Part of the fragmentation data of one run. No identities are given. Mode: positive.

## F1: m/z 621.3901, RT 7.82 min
158.962: 112, 170.977: 126, 217.076: 93, 226.959: 123, 262.922: 151, 268.978: 173, 292.257: 162, 304.953: 96, 311.262: 82, 318.960: 162, 328.279: 175, 330.908: 167, 333.266: 93, 349.232: 140, 376.245: 118, 377.269: 110, 384.199: 134, 399.318: 118, 405.005: 77, 426.264: 79, 451.252: 110, 455.210: 101, 459.107: 118, 467.298: 173, 479.351: 96, 488.342: 178, 511.223: 93, 518.325: 151, 525.349: 142, 530.329: 107, 531.324: 134, 554.180: 90, 561.301: 123, 619.416: 115, 619.545: 123, 621.393: 1000

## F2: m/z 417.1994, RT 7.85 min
150.124: 87, 151.127: 67, 179.117: 112, 198.138: 73, 273.146: 93, 286.168: 72, 317.124: 82, 318.167: 108, 327.201: 50, 327.230: 38, 328.220: 68, 332.224: 75, 344.199: 97, 345.204: 58, 349.212: 1000, 350.009: 27, 350.214: 213, 351.230: 108, 351.821: 42, 374.244: 72, 382.240: 42, 414.341: 50, 415.249: 60, 415.334: 143

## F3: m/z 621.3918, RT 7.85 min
147.119: 125, 159.112: 131, 165.056: 83, 174.082: 125, 189.171: 123, 221.147: 94, 228.948: 106, 231.212: 83, 232.130: 98, 277.160: 102, 293.166: 88, 315.194: 202, 331.231: 104, 332.206: 108, 348.250: 85, 349.208: 335, 350.202: 88, 358.146: 85, 361.185: 94, 395.248: 137, 411.301: 94, 415.168: 83, 417.189: 102, 421.228: 83, 445.239: 85, 447.240: 90, 447.282: 92, 467.295: 331, 468.308: 148, 469.299: 83, 529.326: 131, 530.338: 117, 555.374: 108, 618.459: 96, 619.457: 104, 621.392: 1000

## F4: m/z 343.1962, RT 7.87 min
95.087: 84, 96.092: 89, 98.977: 80, 104.999: 91, 105.084: 82, 110.978: 158, 111.983: 83, 117.070: 146, 122.100: 82, 129.987: 82, 133.102: 165, 137.064: 102, 145.101: 177, 147.113: 78, 149.030: 84, 149.062: 79, 150.035: 90, 151.041: 79, 161.064: 80, 165.056: 89, 171.045: 79, 177.048: 84, 179.075: 86, 189.165: 87, 193.041: 78, 202.048: 93, 205.051: 143, 210.050: 79, 211.067: 89, 216.060: 108, 243.208: 84, 247.128: 113, 250.084: 128, 257.085: 121, 257.126: 91, 343.194: 1000

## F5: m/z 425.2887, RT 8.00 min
113.002: 179, 127.109: 203, 146.987: 82, 158.962: 69, 169.051: 173, 202.065: 159, 220.934: 137, 221.156: 85, 270.970: 129, 279.112: 132, 281.181: 137, 288.922: 126, 293.251: 110, 294.141: 107, 301.137: 93, 313.210: 85, 315.083: 132, 338.233: 121, 357.142: 113, 379.382: 102, 381.230: 99, 391.758: 55, 393.232: 143, 395.248: 137, 407.335: 129, 423.212: 107, 425.287: 1000

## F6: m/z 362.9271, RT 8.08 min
122.979: 113, 151.149: 113, 158.964: 1000, 224.012: 133, 224.093: 86, 226.950: 47, 250.091: 88, 251.181: 113, 290.175: 88, 291.264: 133, 294.155: 74, 301.142: 153, 319.194: 86, 336.281: 162, 337.209: 88, 343.664: 167, 361.276: 108

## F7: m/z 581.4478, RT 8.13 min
90.980: 120, 104.107: 499, 107.968: 147, 109.104: 165, 158.968: 181, 161.092: 141, 165.131: 160, 174.958: 117, 178.961: 197, 184.074: 864, 185.077: 243, 189.914: 147, 212.158: 117, 226.951: 437, 227.139: 131, 234.151: 120, 258.106: 133, 288.919: 171, 306.896: 117, 313.178: 155, 313.211: 1000, 314.221: 208, 315.216: 317, 327.187: 237, 379.216: 139, 380.224: 131, 381.202: 131, 443.169: 128, 447.014: 112, 463.330: 115, 466.184: 117, 505.207: 112, 517.338: 117, 540.848: 141, 562.440: 120, 579.361: 139

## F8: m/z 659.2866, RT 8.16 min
134.999: 38, 170.160: 33, 200.952: 58, 226.948: 53, 243.935: 67, 287.287: 44, 300.897: 44, 330.138: 64, 330.923: 81, 343.243: 34, 351.224: 204, 352.218: 52, 366.884: 31, 377.195: 44, 429.383: 46, 435.201: 51, 443.943: 46, 455.247: 31, 462.302: 41, 467.116: 53, 482.855: 66, 489.204: 41, 498.851: 43, 506.213: 31, 509.096: 46, 521.283: 40, 546.858: 50, 588.401: 48, 589.463: 49, 596.271: 32, 639.315: 46, 639.350: 47, 650.941: 33, 651.576: 36, 657.547: 38, 659.286: 1000

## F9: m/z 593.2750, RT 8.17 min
184.081: 114, 195.113: 112, 197.128: 94, 200.961: 65, 220.934: 153, 226.019: 94, 236.137: 75, 252.893: 69, 262.925: 106, 267.127: 83, 301.142: 59, 304.921: 122, 310.935: 112, 312.932: 98, 335.274: 120, 352.239: 98, 364.228: 77, 372.955: 83, 420.244: 118, 422.270: 81, 455.213: 73, 461.220: 100, 493.253: 75, 495.156: 139, 505.219: 63, 533.253: 143, 534.263: 161, 535.192: 94, 553.074: 81, 565.296: 65, 590.396: 147, 590.488: 75, 590.894: 96, 591.330: 81, 591.446: 102, 593.275: 1000

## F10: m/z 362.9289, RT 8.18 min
139.001: 594, 140.825: 396, 142.046: 220, 157.103: 539, 158.963: 1000, 176.977: 440, 207.107: 341, 226.954: 594, 235.166: 616, 251.067: 429, 301.249: 494, 302.134: 670, 315.231: 594, 315.984: 483, 316.189: 297, 319.098: 627, 319.265: 406, 345.226: 385, 357.187: 396, 360.289: 220, 361.166: 670

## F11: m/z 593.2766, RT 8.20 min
104.107: 186, 107.087: 207, 163.035: 147, 184.074: 168, 190.924: 144, 239.203: 111, 272.955: 102, 308.260: 114, 311.936: 183, 313.205: 177, 323.167: 162, 324.898: 111, 325.375: 72, 336.920: 126, 340.899: 108, 408.308: 132, 409.181: 219, 435.363: 69, 450.407: 132, 458.382: 87, 473.335: 162, 528.332: 147, 533.260: 111, 534.249: 111, 575.291: 117, 590.232: 120, 591.258: 162, 591.378: 153, 591.466: 123, 593.270: 1000

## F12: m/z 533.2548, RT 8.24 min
146.984: 155, 158.966: 160, 159.962: 98, 194.939: 119, 209.088: 119, 226.950: 187, 255.225: 126, 259.952: 171, 262.921: 116, 294.930: 132, 308.879: 119, 312.851: 126, 335.173: 105, 362.920: 110, 375.307: 100, 464.234: 116, 475.246: 103, 477.211: 116, 477.269: 142, 486.247: 130, 489.262: 105, 489.297: 121, 496.317: 114, 500.222: 107, 505.264: 171, 506.248: 130, 506.264: 105, 514.228: 132, 515.240: 514, 516.249: 452, 517.252: 187, 518.216: 91, 530.315: 144, 530.379: 148, 531.358: 107, 533.251: 1000

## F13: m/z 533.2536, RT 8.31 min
200.955: 219, 236.135: 162, 249.104: 165, 262.103: 141, 264.885: 141, 327.929: 138, 330.236: 115, 335.217: 192, 339.255: 138, 421.266: 131, 451.003: 131, 459.270: 145, 461.340: 162, 469.106: 131, 472.301: 151, 473.299: 219, 474.293: 209, 485.207: 104, 486.194: 158, 487.274: 155, 490.274: 121, 497.200: 128, 500.254: 162, 501.229: 151, 504.210: 115, 505.318: 108, 506.249: 131, 513.225: 232, 514.242: 98, 514.405: 313, 515.247: 835, 516.243: 434, 530.425: 118, 531.244: 215, 531.377: 195, 533.251: 1000

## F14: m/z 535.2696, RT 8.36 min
104.107: 145, 128.956: 100, 151.063: 114, 168.080: 143, 194.934: 233, 200.961: 107, 226.950: 95, 249.185: 126, 253.147: 124, 260.951: 140, 262.917: 93, 265.961: 119, 274.104: 95, 353.268: 128, 367.117: 93, 374.903: 121, 413.302: 95, 415.984: 131, 420.225: 100, 473.292: 216, 474.292: 128, 501.228: 102, 505.274: 145, 506.227: 116, 507.279: 140, 508.282: 112, 509.287: 112, 514.236: 145, 515.239: 516, 516.249: 285, 517.253: 207, 518.254: 133, 533.250: 399, 533.335: 143, 533.459: 107, 535.268: 1000

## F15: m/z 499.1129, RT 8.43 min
140.148: 187, 158.965: 1000, 159.047: 95, 161.904: 102, 204.930: 157, 210.916: 148, 221.115: 167, 226.955: 341, 228.136: 75, 249.959: 128, 259.167: 125, 327.232: 187, 329.177: 59, 346.111: 164, 383.218: 157, 433.261: 92, 443.336: 138, 455.291: 161, 470.866: 52, 472.297: 121, 496.561: 131, 497.302: 161

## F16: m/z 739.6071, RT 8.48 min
107.970: 83, 109.104: 121, 113.058: 85, 158.969: 129, 176.943: 109, 184.074: 111, 200.955: 83, 226.947: 96, 234.154: 65, 245.153: 94, 264.202: 80, 265.961: 67, 294.941: 98, 305.089: 100, 310.122: 98, 330.904: 141, 348.236: 74, 362.926: 100, 372.264: 71, 381.299: 1000, 382.301: 330, 382.996: 82, 383.311: 72, 385.200: 92, 509.914: 71, 535.552: 72, 601.445: 69, 603.389: 85, 621.386: 92, 632.906: 76, 635.182: 101, 641.099: 92, 674.183: 72, 680.497: 83, 681.484: 91, 735.458: 100

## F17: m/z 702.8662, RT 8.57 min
158.962: 132, 160.971: 146, 226.953: 1000, 227.958: 154, 230.115: 154, 230.934: 168, 294.944: 88, 302.210: 132, 303.222: 110, 338.940: 80, 339.134: 91, 339.244: 93, 347.279: 115, 362.924: 74, 363.929: 102, 368.301: 137, 372.253: 137, 410.926: 126, 414.861: 121, 428.131: 129, 430.910: 168, 431.180: 99, 431.924: 115, 434.874: 115, 474.280: 91, 490.231: 143, 502.843: 80, 555.399: 88, 556.826: 74, 571.365: 159, 616.369: 91, 632.526: 74, 635.322: 91, 659.296: 96, 699.986: 148, 700.500: 121

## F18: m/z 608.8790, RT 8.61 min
124.168: 60, 150.128: 85, 200.953: 1000, 201.051: 33, 203.258: 66, 226.952: 402, 233.075: 108, 249.156: 93, 253.153: 106, 255.979: 77, 268.998: 54, 270.989: 99, 275.173: 95, 278.245: 110, 281.034: 139, 289.914: 81, 304.912: 93, 336.927: 176, 353.178: 66, 362.939: 52, 378.910: 72, 382.942: 81, 385.227: 93, 393.300: 97, 404.909: 72, 430.916: 93, 441.185: 77, 445.119: 79, 473.305: 75, 479.190: 77, 522.194: 85, 551.350: 64, 566.746: 39, 569.364: 234, 606.493: 104, 607.321: 72

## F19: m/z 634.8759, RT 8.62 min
158.968: 150, 163.112: 127, 167.078: 129, 184.076: 517, 185.082: 140, 206.077: 145, 213.069: 172, 226.951: 1000, 227.947: 145, 259.943: 145, 277.148: 156, 289.051: 150, 294.880: 98, 323.139: 103, 352.924: 129, 360.917: 142, 391.215: 106, 432.856: 140, 443.860: 124, 450.393: 108, 455.210: 98, 470.275: 113, 479.303: 100, 491.025: 98, 517.244: 129, 518.272: 116, 531.320: 111, 543.221: 121, 574.323: 98, 575.312: 172, 576.357: 119, 592.333: 142, 598.404: 129, 608.744: 113, 613.443: 111, 631.436: 100

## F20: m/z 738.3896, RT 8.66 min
158.960: 139, 184.075: 61, 226.956: 78, 266.958: 55, 270.965: 90, 310.925: 93, 313.259: 87, 319.180: 62, 326.902: 69, 330.912: 78, 336.936: 96, 375.326: 61, 378.917: 74, 385.232: 84, 398.905: 80, 409.233: 66, 428.868: 89, 442.079: 74, 448.980: 62, 463.887: 58, 466.931: 64, 467.869: 77, 537.110: 59, 544.830: 72, 548.259: 64, 561.833: 69, 569.259: 72, 675.428: 53, 680.465: 81, 681.488: 64, 693.841: 59, 712.453: 58, 724.108: 64, 735.441: 66, 735.932: 50, 738.384: 1000

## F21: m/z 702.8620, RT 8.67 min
158.963: 134, 184.073: 109, 191.147: 134, 225.014: 127, 226.954: 1000, 228.957: 129, 244.940: 81, 260.935: 134, 288.929: 144, 289.904: 84, 294.932: 210, 294.981: 106, 338.097: 101, 355.166: 127, 362.926: 235, 395.303: 66, 407.271: 119, 415.882: 91, 420.910: 101, 430.192: 73, 430.861: 94, 430.916: 129, 447.249: 73, 489.873: 114, 497.293: 76, 524.273: 129, 571.435: 109, 580.318: 96, 582.396: 68, 585.209: 84, 614.349: 91, 621.259: 91, 635.364: 111, 642.414: 73, 665.390: 165, 666.417: 106

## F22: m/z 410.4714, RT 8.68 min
174.137: 116, 186.218: 134, 189.144: 119, 206.941: 186, 237.075: 101, 239.163: 204, 252.236: 192, 256.078: 149, 277.167: 122, 343.222: 159, 364.221: 140, 368.270: 67, 371.167: 107, 371.293: 131, 407.376: 88, 407.464: 61, 408.356: 88, 410.472: 1000

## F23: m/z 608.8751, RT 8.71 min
124.028: 76, 133.981: 109, 144.075: 159, 158.957: 129, 197.073: 106, 200.951: 1000, 208.070: 118, 211.090: 118, 226.949: 231, 228.269: 39, 245.071: 83, 249.871: 69, 265.968: 150, 270.931: 109, 310.929: 79, 325.261: 88, 336.931: 210, 378.921: 102, 395.134: 127, 403.153: 120, 419.829: 67, 426.334: 102, 436.365: 67, 473.331: 95, 514.892: 92, 524.830: 143, 540.261: 118, 545.319: 55, 549.277: 92, 571.089: 113, 577.322: 37, 587.456: 76, 589.387: 83, 606.409: 65, 607.262: 48

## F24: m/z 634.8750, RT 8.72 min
104.107: 224, 105.115: 93, 158.963: 242, 184.074: 359, 185.081: 111, 224.037: 93, 226.952: 1000, 243.960: 147, 248.915: 95, 249.094: 95, 258.113: 224, 259.119: 111, 270.980: 97, 277.194: 133, 293.889: 95, 294.941: 122, 297.970: 99, 304.908: 88, 353.904: 93, 362.905: 111, 362.934: 88, 362.977: 133, 381.040: 93, 421.254: 104, 439.234: 88, 442.188: 86, 449.403: 104, 452.272: 113, 526.199: 115, 575.330: 104, 598.389: 95, 601.318: 93, 614.440: 102, 614.478: 104, 615.435: 140, 632.472: 178

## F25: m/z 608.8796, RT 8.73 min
135.001: 123, 135.048: 94, 158.962: 123, 177.118: 121, 200.953: 1000, 201.970: 139, 202.972: 239, 226.958: 292, 227.959: 118, 242.930: 193, 242.958: 118, 243.942: 177, 244.985: 147, 261.145: 158, 270.984: 169, 280.884: 94, 288.933: 113, 302.246: 113, 310.922: 113, 315.222: 110, 336.928: 131, 339.923: 131, 341.242: 123, 378.931: 113, 388.842: 102, 434.365: 134, 436.387: 174, 447.903: 147, 495.317: 102, 514.352: 131, 544.317: 99, 548.024: 147, 548.103: 126, 553.357: 164, 581.193: 134, 606.459: 94

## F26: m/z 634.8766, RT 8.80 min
104.108: 133, 108.952: 103, 158.962: 277, 159.972: 90, 184.071: 90, 185.077: 234, 190.927: 68, 211.225: 115, 226.952: 1000, 226.992: 90, 228.953: 88, 277.170: 86, 289.152: 119, 294.869: 51, 294.939: 103, 329.256: 109, 342.293: 72, 362.928: 189, 379.227: 117, 385.230: 72, 405.910: 96, 428.864: 115, 430.898: 121, 432.379: 74, 483.275: 82, 519.277: 101, 567.389: 64, 573.059: 78, 575.281: 76, 576.313: 57, 598.889: 109, 616.457: 64, 631.420: 55, 632.310: 113, 632.435: 121, 632.500: 96

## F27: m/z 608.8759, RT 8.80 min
108.090: 207, 135.001: 168, 158.967: 324, 184.073: 356, 193.122: 117, 200.953: 1000, 202.952: 159, 226.951: 294, 227.959: 123, 231.067: 194, 242.945: 172, 246.944: 155, 249.157: 123, 266.991: 133, 270.750: 139, 284.262: 126, 310.935: 104, 336.927: 278, 342.949: 178, 378.909: 165, 404.914: 178, 420.939: 123, 446.912: 123, 448.917: 201, 463.158: 104, 492.273: 126, 515.348: 126, 528.373: 142, 535.202: 136, 539.386: 104, 568.608: 87, 576.396: 288, 576.893: 159, 577.403: 120, 577.752: 146, 605.399: 129

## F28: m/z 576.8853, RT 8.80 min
145.103: 316, 158.961: 406, 177.109: 284, 221.138: 348, 226.950: 567, 272.236: 271, 285.014: 413, 292.155: 226, 304.908: 303, 336.204: 355, 336.938: 213, 356.916: 200, 362.927: 245, 367.167: 245, 372.168: 200, 439.230: 290, 443.905: 303, 445.412: 290, 459.218: 200, 473.919: 245, 483.398: 335, 486.374: 297, 498.941: 335, 505.425: 245, 514.878: 142, 531.890: 277, 533.229: 264, 544.891: 252, 576.889: 1000

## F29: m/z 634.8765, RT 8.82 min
104.105: 73, 113.030: 92, 129.052: 100, 147.103: 58, 158.963: 305, 177.001: 35, 184.077: 230, 214.052: 125, 219.252: 43, 226.951: 1000, 227.963: 65, 228.961: 57, 231.061: 52, 232.031: 95, 236.141: 92, 241.301: 33, 247.057: 65, 294.941: 73, 294.963: 94, 295.163: 73, 307.192: 87, 331.192: 100, 343.886: 97, 362.837: 70, 362.933: 147, 375.358: 82, 408.819: 57, 419.238: 68, 430.916: 73, 446.888: 63, 450.395: 68, 481.323: 102, 598.881: 92, 620.839: 80, 632.469: 55, 633.268: 43

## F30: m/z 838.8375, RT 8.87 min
184.076: 207, 225.986: 112, 226.951: 388, 241.115: 115, 294.940: 612, 336.923: 112, 362.931: 756, 363.932: 257, 364.939: 105, 376.885: 118, 404.920: 102, 430.913: 1000, 431.908: 145, 432.854: 112, 432.933: 181, 435.027: 168, 448.951: 135, 462.884: 102, 464.375: 184, 482.392: 211, 498.908: 273, 499.879: 102, 566.880: 138, 633.837: 122, 635.873: 145, 667.856: 122, 699.130: 122, 699.493: 115, 700.314: 148, 701.368: 240, 702.855: 164, 729.053: 125, 768.352: 122, 769.758: 115, 782.532: 122, 831.831: 128

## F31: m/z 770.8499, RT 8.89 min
104.121: 233, 111.132: 130, 158.967: 153, 183.046: 130, 184.074: 1000, 184.779: 117, 185.076: 397, 186.080: 190, 226.950: 973, 242.926: 150, 276.925: 190, 294.943: 290, 313.213: 130, 336.927: 130, 362.925: 497, 367.315: 147, 413.265: 233, 427.883: 137, 430.910: 337, 433.952: 213, 489.301: 153, 491.897: 183, 499.256: 120, 532.365: 183, 564.562: 147, 629.276: 120, 641.471: 173, 685.468: 183, 701.368: 127, 757.817: 157, 766.515: 163, 767.446: 120, 767.561: 140, 768.345: 143, 768.461: 160, 768.602: 163

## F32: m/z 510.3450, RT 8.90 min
158.962: 115, 159.962: 123, 185.120: 118, 217.942: 121, 226.948: 148, 236.995: 101, 239.962: 192, 308.882: 104, 310.949: 85, 361.276: 101, 377.802: 90, 419.315: 145, 423.797: 85, 463.145: 131, 467.363: 96, 469.752: 96, 483.345: 93, 486.540: 47, 508.292: 112, 508.387: 99, 508.552: 104, 510.342: 1000

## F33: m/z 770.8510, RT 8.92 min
125.000: 93, 153.051: 138, 158.963: 135, 184.073: 1000, 185.083: 115, 186.071: 195, 200.946: 133, 202.246: 115, 226.951: 765, 226.986: 128, 227.956: 88, 265.958: 85, 294.948: 185, 362.928: 770, 363.941: 108, 379.905: 113, 422.949: 108, 428.897: 95, 430.911: 253, 430.993: 108, 431.915: 105, 438.183: 118, 482.357: 120, 497.359: 98, 498.900: 133, 514.900: 93, 516.880: 130, 525.805: 88, 566.882: 103, 633.376: 108, 693.835: 93, 700.367: 103, 709.391: 123, 767.549: 100, 768.339: 95, 769.211: 98

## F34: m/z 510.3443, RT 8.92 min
105.106: 158, 141.956: 158, 158.962: 123, 216.923: 167, 226.950: 208, 238.086: 79, 239.973: 123, 295.115: 111, 302.231: 146, 304.116: 108, 306.895: 132, 349.291: 117, 451.209: 114, 481.330: 140, 492.197: 61, 507.373: 99, 508.355: 99, 508.386: 102, 508.817: 76, 510.343: 1000

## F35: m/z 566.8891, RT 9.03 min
90.977: 81, 105.068: 115, 142.935: 66, 158.965: 397, 161.044: 91, 170.111: 76, 184.074: 123, 185.188: 47, 203.151: 72, 213.933: 76, 216.151: 81, 226.953: 1000, 227.196: 62, 227.953: 93, 229.937: 104, 273.166: 64, 283.210: 96, 294.937: 68, 295.119: 87, 297.908: 93, 300.307: 127, 320.871: 76, 355.261: 102, 362.935: 96, 364.951: 93, 397.253: 98, 397.364: 49, 439.289: 91, 440.215: 79, 457.114: 68, 470.352: 115, 559.313: 40, 564.441: 108, 564.502: 53, 565.259: 76, 565.349: 49

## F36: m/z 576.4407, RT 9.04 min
98.981: 172, 135.121: 168, 155.010: 152, 173.015: 97, 174.955: 168, 200.950: 175, 226.947: 110, 226.977: 133, 239.967: 184, 278.185: 152, 288.932: 104, 300.905: 120, 303.315: 104, 323.128: 94, 327.223: 155, 365.210: 129, 370.922: 129, 371.169: 155, 401.373: 126, 404.425: 1000, 405.425: 136, 406.434: 155, 414.217: 142, 422.440: 259, 423.435: 252, 471.419: 117, 489.333: 172, 502.357: 104, 502.403: 152, 503.428: 172, 509.290: 159, 513.286: 133, 544.334: 91, 558.433: 113, 574.414: 126, 576.447: 340

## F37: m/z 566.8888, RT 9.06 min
133.099: 24, 147.117: 44, 158.799: 117, 158.962: 479, 159.017: 56, 159.970: 69, 164.937: 126, 171.120: 80, 191.145: 115, 207.113: 82, 209.137: 97, 226.953: 1000, 227.952: 56, 228.828: 60, 229.060: 33, 232.917: 102, 236.101: 93, 238.736: 58, 255.066: 93, 320.205: 87, 340.143: 73, 361.227: 53, 361.254: 56, 362.909: 75, 456.005: 53, 499.400: 91, 508.276: 62, 526.687: 60, 528.671: 46, 529.770: 35, 532.449: 82, 564.422: 60, 565.326: 71

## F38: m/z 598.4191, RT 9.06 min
107.968: 137, 158.967: 250, 176.990: 313, 178.995: 162, 184.887: 107, 195.006: 126, 226.955: 225, 256.990: 135, 271.895: 129, 275.160: 140, 277.154: 137, 288.162: 121, 289.132: 110, 294.934: 115, 298.916: 107, 308.893: 132, 323.079: 135, 336.916: 113, 380.884: 118, 400.220: 124, 404.913: 124, 430.891: 115, 444.413: 140, 475.407: 126, 537.375: 250, 538.372: 267, 539.372: 126, 555.280: 159, 555.379: 1000, 556.381: 338, 557.388: 239, 558.405: 135, 559.229: 118, 596.319: 157, 596.472: 170, 596.600: 121

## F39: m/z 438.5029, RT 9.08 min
184.069: 51, 189.128: 39, 209.079: 47, 214.257: 58, 226.076: 49, 238.124: 24, 240.048: 54, 242.288: 82, 242.868: 43, 248.884: 30, 268.871: 50, 329.254: 58, 336.760: 44, 337.162: 51, 352.170: 34, 371.171: 27, 434.182: 22, 436.320: 18, 436.474: 51, 438.504: 1000

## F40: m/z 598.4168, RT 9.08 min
106.949: 120, 120.966: 118, 158.963: 467, 160.974: 113, 176.994: 219, 177.990: 111, 200.952: 118, 221.115: 123, 226.927: 138, 226.960: 177, 227.956: 135, 235.167: 140, 239.964: 103, 268.946: 138, 269.953: 138, 270.260: 142, 271.167: 120, 294.945: 101, 327.105: 128, 338.095: 135, 352.913: 101, 357.214: 86, 362.921: 98, 445.421: 98, 461.277: 106, 463.288: 135, 473.293: 93, 473.327: 91, 477.419: 108, 532.422: 103, 538.379: 113, 555.382: 1000, 555.435: 120, 556.383: 253, 557.401: 327, 598.409: 152

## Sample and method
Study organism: Scleractinia
Acquired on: maXis
Preparation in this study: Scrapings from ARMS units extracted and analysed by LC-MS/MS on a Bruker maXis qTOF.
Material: ARMS unit scrapings
Setting: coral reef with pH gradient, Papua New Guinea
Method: maXis qTOF LC-MS
Study: Papua New Guinea pH gradient ARMS
